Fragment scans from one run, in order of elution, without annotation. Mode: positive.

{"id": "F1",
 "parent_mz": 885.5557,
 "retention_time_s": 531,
 "ions": [[251.1128, 10], [459.2119, 12], [487.2584, 11], [515.2428, 34], [516.2540, 11], [531.2383, 11], [532.2474, 10], [575.2697, 92], [576.2672, 55], [593.2770, 11], [607.2530, 11], [609.2660, 18], [611.2502, 18], [825.5268, 25], [826.5333, 20], [827.5456, 12], [828.5521, 10], [869.5544, 25], [885.5563, 1000]]}

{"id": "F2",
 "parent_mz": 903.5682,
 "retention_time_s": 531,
 "ions": [[515.2391, 83], [531.2407, 102], [547.2673, 147], [548.2755, 81], [559.2308, 62], [563.2633, 103], [564.2683, 52], [567.2186, 107], [575.2645, 375], [576.2675, 150], [591.2604, 671], [592.2622, 247], [593.2676, 70], [607.2516, 75], [622.2802, 94], [623.2881, 260], [624.2952, 62], [625.2637, 64], [626.2258, 200], [627.2359, 1000], [628.2405, 416], [629.2363, 284], [661.3065, 309], [662.3043, 129], [869.5598, 103], [870.5715, 63], [901.5795, 277], [903.5707, 278]]}

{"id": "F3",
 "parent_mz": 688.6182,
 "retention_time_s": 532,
 "ions": [[155.0280, 10], [157.0255, 6], [168.0365, 17], [169.0442, 20], [170.0344, 6], [224.1058, 7], [225.1115, 21], [238.1205, 6], [294.1876, 6], [330.3069, 16], [350.2535, 7], [352.2668, 10], [378.2867, 7], [406.3172, 19], [407.3233, 7], [420.3372, 9], [422.3455, 7], [600.5269, 37], [601.5287, 22], [602.5237, 14], [603.5280, 8], [618.5396, 29], [619.5428, 13], [620.5418, 9], [685.6636, 9], [686.6130, 13], [686.6750, 9], [688.6180, 1000]]}

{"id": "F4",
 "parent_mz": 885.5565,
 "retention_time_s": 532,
 "ions": [[473.2224, 9], [487.2504, 8], [515.2460, 33], [516.2486, 23], [547.2711, 8], [575.2610, 81], [576.2639, 44], [591.2651, 14], [593.2797, 9], [607.2921, 8], [609.2651, 13], [825.5419, 22], [869.5593, 9], [882.6105, 9], [883.6832, 9], [885.5571, 1000]]}

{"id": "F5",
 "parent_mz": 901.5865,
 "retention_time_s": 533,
 "ions": [[531.2411, 69], [547.2598, 168], [548.2767, 69], [559.2331, 92], [563.2622, 179], [567.2216, 121], [575.2625, 583], [576.2678, 180], [590.2536, 50], [591.2618, 920], [592.2632, 468], [593.2756, 87], [607.2586, 134], [608.2630, 57], [622.2740, 77], [623.2844, 389], [624.2918, 132], [625.2144, 54], [625.2695, 148], [626.2293, 194], [627.2362, 1000], [628.2405, 344], [629.2361, 119], [661.3049, 467], [662.3071, 156], [869.5648, 106], [870.5662, 138], [901.5858, 347]]}

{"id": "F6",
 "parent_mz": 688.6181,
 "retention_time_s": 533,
 "ions": [[155.0278, 16], [168.0368, 13], [169.0440, 21], [182.0541, 6], [210.0876, 8], [224.1043, 6], [225.1122, 18], [294.1878, 6], [330.3063, 14], [350.2521, 7], [352.2650, 6], [378.2871, 7], [406.3188, 18], [407.3246, 6], [408.3146, 7], [420.3338, 12], [436.3343, 6], [600.5280, 41], [601.5301, 21], [602.5236, 16], [603.5275, 7], [618.5397, 29], [619.5412, 13], [620.5386, 12], [685.6693, 8], [686.6098, 17], [686.6641, 10], [688.6176, 1000]]}

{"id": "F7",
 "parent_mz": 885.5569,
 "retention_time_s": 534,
 "ions": [[459.2140, 8], [515.2410, 43], [516.2409, 9], [575.2623, 97], [576.2668, 36], [591.2537, 15], [609.3247, 8], [825.5439, 18], [826.5298, 11], [827.5510, 11], [828.5571, 13], [869.5576, 11], [885.5568, 1000]]}

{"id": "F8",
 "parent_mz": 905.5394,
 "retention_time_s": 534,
 "ions": [[531.2382, 37], [547.2708, 64], [548.2726, 43], [563.2608, 42], [564.2704, 37], [567.2127, 152], [568.2191, 46], [569.2115, 55], [575.2648, 209], [576.2624, 95], [591.2604, 250], [592.2631, 171], [593.2644, 70], [607.2554, 92], [623.2806, 96], [624.2887, 82], [626.2291, 224], [627.2367, 1000], [628.2383, 436], [629.2355, 400], [630.2404, 108], [661.3018, 173], [662.3058, 75], [869.5590, 41], [886.5700, 34], [902.5905, 64], [903.5648, 135], [905.5404, 234]]}

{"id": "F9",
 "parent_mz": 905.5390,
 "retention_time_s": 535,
 "ions": [[515.2371, 37], [531.2411, 45], [559.2298, 35], [564.2689, 44], [567.2170, 119], [568.2149, 45], [569.2116, 57], [575.2656, 80], [591.2567, 161], [592.2625, 197], [593.2656, 55], [607.2583, 37], [608.2586, 35], [623.2872, 98], [624.2898, 85], [625.2213, 35], [625.2791, 42], [626.2285, 200], [627.2366, 1000], [628.2385, 424], [629.2345, 361], [630.2380, 132], [661.3045, 69], [662.3017, 35], [869.5565, 47], [902.5882, 86], [903.5516, 121], [905.5392, 155]]}

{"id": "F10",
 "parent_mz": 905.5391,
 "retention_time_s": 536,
 "ions": [[531.2352, 41], [559.2313, 38], [563.2692, 65], [567.2180, 141], [568.2182, 46], [569.2095, 77], [575.2623, 45], [576.2688, 43], [591.2597, 225], [592.2625, 185], [593.2676, 46], [607.2510, 34], [623.2870, 109], [624.2880, 88], [626.2280, 188], [627.2371, 1000], [628.2404, 411], [629.2351, 336], [630.2417, 159], [661.3027, 35], [902.5935, 81], [903.5732, 82], [905.5383, 201]]}

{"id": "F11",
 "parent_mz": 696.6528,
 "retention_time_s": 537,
 "ions": [[311.2851, 1000], [312.2863, 206], [380.3803, 41], [414.3639, 32], [693.6235, 232], [694.6310, 144], [696.6470, 289]]}

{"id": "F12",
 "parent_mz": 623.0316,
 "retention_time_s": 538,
 "ions": [[186.9448, 38], [204.9547, 37], [245.9221, 43], [277.2409, 53], [289.9300, 87], [331.9449, 133], [351.9516, 69], [353.9439, 42], [373.9552, 37], [393.9632, 240], [395.9581, 69], [413.9706, 121], [415.9667, 184], [455.9851, 188], [457.9786, 139], [475.9927, 236], [477.9857, 341], [478.9908, 59], [501.5021, 42], [540.0031, 927], [541.0080, 110], [558.0125, 219], [619.5889, 116], [620.6070, 290], [621.4104, 49], [623.0315, 1000]]}

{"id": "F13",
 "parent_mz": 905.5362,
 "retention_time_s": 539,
 "ions": [[531.2369, 46], [563.2637, 46], [564.2756, 42], [567.2212, 158], [568.2213, 44], [569.2198, 80], [575.2788, 30], [591.2600, 265], [592.2662, 146], [593.2647, 46], [607.2588, 39], [622.2704, 34], [623.2881, 128], [624.2879, 101], [626.2297, 202], [627.2359, 1000], [628.2399, 479], [629.2367, 389], [630.2386, 151], [869.5621, 34], [870.5778, 64], [901.5766, 58], [902.5906, 75], [903.5226, 82], [903.5897, 54], [905.5403, 299]]}

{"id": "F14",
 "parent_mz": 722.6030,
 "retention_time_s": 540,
 "ions": [[103.0251, 6], [104.0337, 59], [105.0419, 149], [106.0442, 15], [259.0979, 18], [350.3702, 15], [470.3148, 5], [600.5264, 73], [601.5258, 32], [602.5260, 33], [603.5253, 8], [618.5305, 6], [685.4332, 7], [719.5550, 10], [719.6648, 13], [719.7178, 9], [720.5892, 16], [720.6923, 12], [722.6018, 1000]]}

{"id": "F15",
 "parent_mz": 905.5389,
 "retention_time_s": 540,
 "ions": [[531.2349, 59], [559.2259, 43], [560.2387, 36], [563.2604, 37], [567.2181, 139], [568.2149, 56], [569.2140, 68], [591.2599, 257], [592.2634, 169], [593.2722, 36], [623.2776, 121], [624.2896, 96], [625.2659, 40], [626.2278, 175], [627.2357, 1000], [628.2391, 494], [629.2355, 425], [630.2370, 105], [870.5690, 62], [901.5786, 38], [902.5934, 100], [903.5304, 58], [903.5721, 54], [905.5381, 306]]}

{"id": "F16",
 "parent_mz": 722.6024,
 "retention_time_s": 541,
 "ions": [[104.0337, 86], [105.0418, 109], [106.0441, 12], [155.0275, 6], [259.0988, 18], [261.0944, 9], [350.3701, 17], [455.3209, 6], [456.3272, 6], [600.5291, 66], [601.5294, 29], [602.5319, 27], [603.5278, 6], [618.5320, 6], [719.5808, 11], [719.6797, 10], [720.5822, 21], [720.6473, 15], [720.7284, 7], [722.6019, 1000]]}

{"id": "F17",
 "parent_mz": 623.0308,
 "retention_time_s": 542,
 "ions": [[125.9676, 52], [162.0722, 46], [289.9306, 85], [291.9277, 48], [311.9357, 57], [329.9500, 48], [331.9440, 104], [333.9414, 57], [351.9524, 87], [353.9470, 69], [373.9583, 69], [393.9635, 169], [395.9609, 61], [413.9696, 148], [414.9692, 49], [415.9662, 120], [455.9842, 205], [475.9879, 141], [477.9878, 392], [501.5034, 64], [540.0029, 916], [541.0068, 122], [558.0184, 297], [619.5929, 112], [620.5749, 281], [620.6144, 278], [621.4335, 56], [623.0314, 1000]]}

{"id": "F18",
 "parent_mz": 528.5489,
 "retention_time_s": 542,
 "ions": [[162.0708, 20], [181.0679, 22], [190.0695, 17], [283.2499, 16], [458.4696, 32], [525.4144, 14], [525.4472, 14], [526.3810, 13], [526.4283, 23], [526.5273, 43], [528.5496, 1000]]}

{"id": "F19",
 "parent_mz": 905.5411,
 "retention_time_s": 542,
 "ions": [[531.2329, 33], [559.2369, 36], [563.2613, 52], [564.2719, 53], [567.2137, 261], [568.2168, 88], [569.2211, 89], [570.2118, 36], [591.2552, 158], [592.2630, 138], [593.2689, 30], [607.2518, 43], [623.2881, 80], [624.2861, 67], [625.2609, 34], [626.2302, 256], [627.2347, 1000], [628.2373, 503], [629.2370, 463], [630.2385, 104], [869.5555, 32], [870.5587, 45], [902.5777, 39], [902.6224, 48], [903.5355, 67], [905.5405, 403]]}

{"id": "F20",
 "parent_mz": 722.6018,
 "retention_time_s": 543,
 "ions": [[103.0246, 9], [104.0335, 79], [105.0420, 131], [106.0452, 9], [154.0195, 5], [155.0265, 8], [259.1010, 21], [261.0982, 6], [350.3707, 14], [454.3177, 7], [455.3270, 6], [456.3262, 7], [600.5259, 70], [601.5286, 35], [602.5284, 29], [603.5375, 9], [618.5374, 10], [685.4331, 6], [719.5779, 12], [719.6575, 13], [720.5862, 20], [720.6685, 13], [722.6019, 1000]]}

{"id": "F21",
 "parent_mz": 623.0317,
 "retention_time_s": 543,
 "ions": [[105.0425, 65], [269.9272, 48], [287.9340, 51], [289.9333, 45], [311.9411, 45], [329.9508, 49], [331.9460, 88], [351.9532, 63], [371.9592, 38], [393.9614, 147], [413.9702, 118], [415.9664, 101], [455.9807, 141], [457.9750, 62], [475.9910, 169], [477.9840, 257], [478.9844, 60], [501.5027, 63], [540.0032, 849], [541.0057, 96], [554.3690, 42], [558.0142, 252], [559.0205, 39], [619.5992, 79], [620.5787, 202], [620.6079, 232], [623.0309, 1000]]}

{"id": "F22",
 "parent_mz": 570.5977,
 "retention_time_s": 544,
 "ions": [[123.0161, 24], [181.0602, 15], [251.1100, 14], [267.1109, 19], [293.1954, 14], [346.3334, 20], [500.5122, 33], [502.4996, 14], [532.5444, 14], [567.3939, 21], [567.4958, 17], [567.5352, 19], [567.6329, 16], [568.4912, 70], [568.5764, 105], [570.5967, 1000]]}

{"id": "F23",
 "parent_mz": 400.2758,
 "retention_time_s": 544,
 "ions": [[364.3079, 55], [400.2769, 1000]]}

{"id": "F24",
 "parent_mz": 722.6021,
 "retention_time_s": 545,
 "ions": [[103.0253, 8], [104.0336, 68], [105.0413, 135], [106.0458, 15], [163.0535, 5], [245.0819, 6], [259.1013, 24], [260.1025, 8], [350.3707, 17], [351.3748, 6], [456.3338, 6], [600.5272, 77], [601.5300, 30], [602.5243, 30], [603.5270, 9], [618.5373, 11], [719.5705, 12], [719.6408, 9], [719.6862, 11], [720.5834, 19], [720.6650, 14], [722.6013, 1000]]}

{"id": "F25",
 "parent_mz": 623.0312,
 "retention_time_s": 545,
 "ions": [[105.0424, 50], [269.9220, 43], [283.2514, 50], [287.9317, 44], [289.9312, 45], [331.9437, 80], [351.9543, 97], [352.9427, 38], [353.9480, 45], [354.9358, 40], [373.9551, 52], [393.9643, 203], [413.9692, 120], [415.9671, 126], [455.9843, 173], [475.9900, 189], [477.9857, 285], [478.9805, 55], [501.5029, 51], [540.0039, 909], [541.0063, 148], [558.0162, 254], [559.0129, 43], [619.5754, 89], [620.5780, 291], [620.6077, 307], [623.0308, 1000]]}

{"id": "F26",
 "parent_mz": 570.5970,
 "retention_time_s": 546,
 "ions": [[119.0600, 17], [181.0653, 15], [223.0718, 19], [237.0935, 18], [283.1046, 12], [284.2809, 13], [307.1395, 13], [500.4981, 13], [501.5074, 18], [502.4970, 20], [567.4835, 23], [567.5323, 17], [568.3342, 15], [568.5037, 38], [568.5748, 77], [570.5950, 1000]]}

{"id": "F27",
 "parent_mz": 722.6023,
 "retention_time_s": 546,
 "ions": [[104.0338, 68], [105.0417, 150], [106.0446, 11], [259.0994, 15], [350.3714, 13], [454.3239, 6], [456.3305, 5], [600.5282, 71], [601.5298, 37], [602.5253, 26], [603.5258, 9], [618.5420, 8], [619.5413, 5], [719.5788, 13], [719.6440, 12], [719.7138, 8], [720.5780, 16], [720.6597, 13], [720.7229, 7], [722.6025, 1000]]}

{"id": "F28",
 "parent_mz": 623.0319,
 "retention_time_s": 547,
 "ions": [[289.9317, 53], [331.9451, 48], [351.9548, 69], [353.9474, 42], [393.9632, 156], [413.9739, 95], [415.9666, 95], [455.9826, 143], [457.9812, 63], [475.9889, 160], [477.9861, 274], [478.9769, 35], [501.4993, 38], [540.0042, 716], [541.0074, 90], [558.0168, 268], [619.5870, 72], [620.6073, 198], [621.4250, 45], [623.0320, 1000]]}

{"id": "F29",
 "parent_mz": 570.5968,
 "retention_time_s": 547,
 "ions": [[109.0718, 14], [137.1056, 14], [181.0642, 20], [197.0556, 23], [235.1180, 14], [277.1258, 13], [312.3106, 15], [399.1899, 16], [502.4946, 19], [567.4795, 19], [567.5287, 16], [567.6357, 14], [568.4933, 56], [568.5826, 89], [570.5964, 1000]]}

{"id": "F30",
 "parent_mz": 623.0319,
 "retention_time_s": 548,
 "ions": [[125.9684, 56], [289.9316, 54], [290.9192, 62], [291.9268, 49], [331.9466, 111], [351.9550, 111], [393.9632, 182], [413.9720, 108], [415.9665, 146], [455.9843, 186], [457.9792, 57], [475.9885, 190], [477.9861, 292], [540.0046, 879], [541.0072, 118], [558.0155, 301], [619.5962, 115], [620.6053, 196], [621.5285, 48], [623.0309, 1000]]}

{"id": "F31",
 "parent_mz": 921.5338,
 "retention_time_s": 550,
 "ions": [[582.1983, 35], [583.2088, 93], [584.2013, 33], [593.1921, 91], [625.2208, 1000], [626.2225, 310], [627.2189, 361], [628.2280, 79], [635.2803, 33], [642.2264, 130], [643.2303, 677], [644.2336, 283], [645.2321, 265], [646.2315, 101], [903.5253, 74], [904.5266, 79], [905.5192, 53], [921.5333, 173]]}

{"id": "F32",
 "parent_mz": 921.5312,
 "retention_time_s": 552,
 "ions": [[565.1984, 40], [583.2128, 94], [585.2060, 56], [593.1925, 77], [606.2491, 33], [607.2553, 37], [625.2216, 1000], [626.2237, 457], [627.2216, 418], [628.2228, 174], [635.2884, 42], [642.2262, 200], [643.2307, 951], [644.2346, 352], [645.2305, 347], [646.2340, 96], [903.5150, 142], [904.5268, 78], [905.5319, 44], [919.5927, 47], [921.5364, 250]]}

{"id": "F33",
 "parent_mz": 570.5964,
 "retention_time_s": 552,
 "ions": [[178.1364, 14], [197.0629, 18], [223.0817, 15], [237.0927, 18], [251.1206, 14], [290.1810, 13], [317.2370, 20], [500.4744, 16], [502.5011, 19], [567.3110, 13], [568.4830, 78], [568.5320, 36], [568.5808, 103], [570.5955, 1000]]}

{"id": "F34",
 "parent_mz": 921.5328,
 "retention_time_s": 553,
 "ions": [[565.1968, 53], [583.2102, 88], [584.2122, 59], [593.1942, 86], [625.2200, 1000], [626.2242, 413], [627.2219, 352], [628.2242, 111], [635.2866, 37], [642.2274, 204], [643.2316, 740], [644.2325, 293], [645.2307, 286], [646.2288, 99], [903.5210, 95], [904.5272, 38], [919.6067, 49], [921.5331, 257]]}

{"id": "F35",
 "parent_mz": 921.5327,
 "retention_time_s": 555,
 "ions": [[565.2039, 36], [583.2140, 93], [584.2135, 39], [593.1948, 68], [625.2209, 1000], [626.2225, 395], [627.2197, 372], [628.2226, 121], [635.2875, 49], [642.2245, 119], [643.2313, 724], [644.2343, 300], [645.2301, 237], [646.2343, 78], [903.5180, 58], [904.5300, 62], [905.5265, 33], [921.5331, 162]]}

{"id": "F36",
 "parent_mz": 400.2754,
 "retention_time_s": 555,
 "ions": [[123.0166, 55], [197.0546, 39], [364.3117, 118], [400.2766, 1000]]}

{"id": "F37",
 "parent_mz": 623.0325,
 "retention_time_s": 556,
 "ions": [[125.9663, 42], [269.9247, 49], [287.9366, 41], [289.9308, 65], [291.9267, 39], [331.9435, 113], [333.9402, 41], [351.9523, 82], [391.9652, 41], [393.9638, 212], [395.9597, 51], [413.9698, 140], [415.9680, 104], [455.9845, 169], [457.9804, 61], [475.9901, 228], [477.9850, 376], [540.0040, 883], [541.0058, 116], [558.0157, 320], [619.5933, 40], [620.6082, 106], [623.0316, 1000]]}

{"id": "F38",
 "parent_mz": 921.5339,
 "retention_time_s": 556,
 "ions": [[565.1995, 40], [583.2149, 112], [584.2072, 43], [585.2037, 32], [593.1918, 83], [594.1975, 39], [625.2215, 1000], [626.2264, 435], [627.2189, 425], [628.2233, 124], [629.2249, 35], [642.2227, 143], [643.2318, 779], [644.2338, 314], [645.2287, 274], [646.2312, 84], [903.5206, 63], [904.5218, 43], [905.5189, 32], [919.5955, 34], [921.5316, 210]]}

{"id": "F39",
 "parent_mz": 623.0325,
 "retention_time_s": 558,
 "ions": [[269.9252, 48], [274.9206, 38], [287.9357, 45], [289.9310, 71], [291.9258, 38], [329.9490, 47], [331.9433, 99], [333.9433, 47], [351.9502, 76], [353.9455, 49], [393.9647, 211], [413.9712, 143], [415.9663, 130], [455.9833, 187], [457.9811, 44], [475.9894, 182], [477.9865, 345], [540.0038, 892], [541.0048, 114], [558.0153, 327], [559.0189, 37], [620.5787, 46], [620.6038, 51], [623.0313, 1000]]}

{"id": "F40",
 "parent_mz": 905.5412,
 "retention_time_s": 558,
 "ions": [[221.0663, 33], [239.0821, 85], [299.0449, 37], [355.0604, 103], [356.0703, 31], [359.0194, 45], [403.2490, 44], [429.0833, 71], [430.0845, 40], [567.2170, 438], [568.2175, 223], [569.2117, 155], [570.2224, 79], [591.2577, 43], [607.2584, 35], [626.2313, 335], [627.2355, 1000], [628.2399, 482], [629.2358, 409], [630.2440, 80], [631.2473, 34], [903.5685, 37], [903.6266, 40], [903.6822, 30], [905.5408, 957]]}

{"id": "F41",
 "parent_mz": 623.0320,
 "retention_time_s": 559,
 "ions": [[125.9654, 38], [269.9244, 56], [287.9357, 37], [289.9301, 57], [290.9162, 39], [291.9269, 37], [311.9358, 40], [329.9486, 41], [331.9449, 143], [333.9411, 44], [351.9504, 89], [353.9488, 44], [373.9570, 53], [391.9694, 38], [393.9639, 231], [395.9617, 49], [413.9702, 155], [415.9660, 147], [455.9839, 203], [457.9795, 62], [475.9894, 231], [477.9860, 392], [540.0037, 991], [541.0061, 122], [558.0159, 342], [559.0179, 41], [620.5754, 38], [623.0317, 1000]]}

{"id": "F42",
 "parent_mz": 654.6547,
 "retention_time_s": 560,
 "ions": [[95.0547, 8], [105.0399, 10], [134.0722, 30], [135.0792, 21], [165.0297, 8], [181.0654, 13], [190.1395, 22], [191.1494, 8], [235.0767, 8], [260.2258, 19], [283.2535, 15], [284.2556, 12], [288.2556, 12], [297.2672, 9], [311.2839, 16], [331.3130, 11], [338.3347, 11], [372.3525, 18], [386.3707, 23], [387.3779, 8], [566.5654, 24], [585.5757, 10], [638.5967, 20], [651.5947, 30], [652.5662, 69], [652.6368, 59], [652.6679, 57], [654.6548, 1000]]}

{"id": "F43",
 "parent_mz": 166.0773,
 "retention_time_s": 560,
 "ions": [[83.0293, 105], [94.0398, 38], [107.0341, 80], [122.0642, 42], [123.0641, 101], [124.0610, 1000], [125.0537, 128], [126.0430, 52], [136.0753, 41], [148.0616, 49], [149.0475, 51], [166.0802, 84]]}

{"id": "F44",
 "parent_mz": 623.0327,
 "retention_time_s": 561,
 "ions": [[269.9251, 42], [287.9337, 36], [289.9323, 49], [291.9263, 39], [331.9457, 113], [351.9515, 77], [353.9491, 46], [373.9574, 44], [393.9644, 206], [413.9716, 124], [415.9667, 124], [455.9838, 187], [457.9796, 58], [475.9913, 165], [477.9863, 336], [540.0045, 886], [541.0068, 108], [558.0157, 304], [559.0176, 39], [623.0319, 1000]]}

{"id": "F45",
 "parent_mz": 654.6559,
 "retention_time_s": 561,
 "ions": [[105.0417, 10], [109.0756, 9], [121.0622, 17], [134.0721, 27], [163.0583, 9], [176.1269, 9], [177.1342, 9], [190.1436, 9], [191.1505, 9], [260.2245, 12], [283.2517, 22], [288.2538, 12], [297.2669, 10], [311.2800, 13], [318.3084, 11], [331.3146, 13], [338.3298, 21], [364.3863, 15], [372.3575, 23], [388.3857, 13], [566.5678, 18], [584.5792, 20], [593.5006, 10], [638.6068, 15], [651.5923, 23], [652.5673, 55], [652.6400, 64], [654.6547, 1000]]}

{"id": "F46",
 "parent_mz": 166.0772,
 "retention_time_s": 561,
 "ions": [[83.0287, 151], [84.0126, 57], [107.0315, 106], [122.0539, 58], [123.0559, 67], [124.0610, 1000], [125.0620, 80], [148.0596, 44], [149.0470, 35], [166.0746, 31]]}

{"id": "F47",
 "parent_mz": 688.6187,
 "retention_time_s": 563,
 "ions": [[155.0282, 13], [168.0365, 16], [169.0443, 22], [225.1108, 23], [238.1252, 6], [294.1873, 7], [330.3053, 24], [331.3131, 6], [350.2536, 9], [352.2641, 9], [378.2838, 10], [406.3184, 25], [407.3276, 7], [408.3166, 7], [420.3323, 8], [422.3486, 7], [599.5778, 6], [600.5281, 38], [601.5284, 24], [602.5278, 16], [603.5297, 7], [618.5385, 26], [619.5417, 15], [620.5366, 11], [685.6738, 16], [686.6099, 19], [686.6602, 16], [688.6178, 1000]]}

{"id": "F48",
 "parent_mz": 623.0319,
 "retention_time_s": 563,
 "ions": [[289.9316, 51], [291.9276, 37], [331.9442, 82], [351.9536, 70], [393.9655, 188], [413.9708, 116], [415.9663, 115], [455.9834, 130], [457.9800, 45], [475.9899, 166], [477.9869, 293], [540.0042, 825], [541.0073, 97], [558.0143, 252], [623.0312, 1000]]}

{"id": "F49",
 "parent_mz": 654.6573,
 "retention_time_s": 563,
 "ions": [[134.0731, 25], [135.0793, 18], [149.1073, 9], [158.9412, 26], [176.1227, 12], [177.1309, 22], [184.8687, 11], [190.1383, 10], [191.1432, 9], [192.1522, 12], [204.1607, 12], [260.2237, 18], [283.2502, 13], [311.2876, 28], [312.2925, 10], [331.3170, 16], [372.3596, 33], [373.3567, 13], [386.3671, 12], [651.4056, 13], [651.5096, 13], [651.5491, 14], [651.5911, 17], [652.4379, 12], [652.5076, 18], [652.5654, 72], [652.6407, 80], [654.6542, 1000]]}

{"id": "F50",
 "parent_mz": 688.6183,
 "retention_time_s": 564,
 "ions": [[155.0278, 16], [168.0373, 14], [169.0454, 18], [171.0420, 7], [210.0867, 7], [225.1139, 23], [294.1893, 8], [330.3065, 12], [350.2534, 6], [352.2614, 7], [365.2746, 6], [378.2890, 10], [406.3163, 19], [407.3222, 8], [408.3150, 8], [420.3311, 8], [436.3334, 6], [599.5782, 7], [600.5266, 37], [601.5295, 18], [602.5276, 13], [618.5401, 25], [619.5380, 10], [620.5385, 11], [685.6695, 15], [686.6072, 19], [686.6757, 14], [688.6179, 1000]]}

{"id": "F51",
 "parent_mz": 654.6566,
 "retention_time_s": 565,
 "ions": [[111.0903, 14], [134.0714, 27], [177.1338, 9], [226.9343, 33], [246.2111, 10], [260.2227, 11], [261.2241, 17], [275.2450, 13], [283.2518, 32], [311.2873, 27], [318.3018, 13], [331.3176, 11], [372.3557, 44], [373.3621, 17], [386.3690, 13], [402.3664, 10], [567.5612, 14], [585.5645, 10], [602.6230, 10], [651.4279, 12], [651.5123, 12], [651.5652, 21], [651.6245, 22], [652.4589, 12], [652.5298, 27], [652.5768, 57], [652.6398, 70], [654.6562, 1000]]}

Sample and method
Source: Moorena bouillonii
Acquired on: impact HD
Sample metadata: latitude and longitude as deposited: 13.44 N, 144.64 E; shrimp association: nonshrimp; material: cyanobacterial biomass; setting: Guam; extract: dichloromethane-methanol (2:1)
Data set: Moorena bouillonii extracts
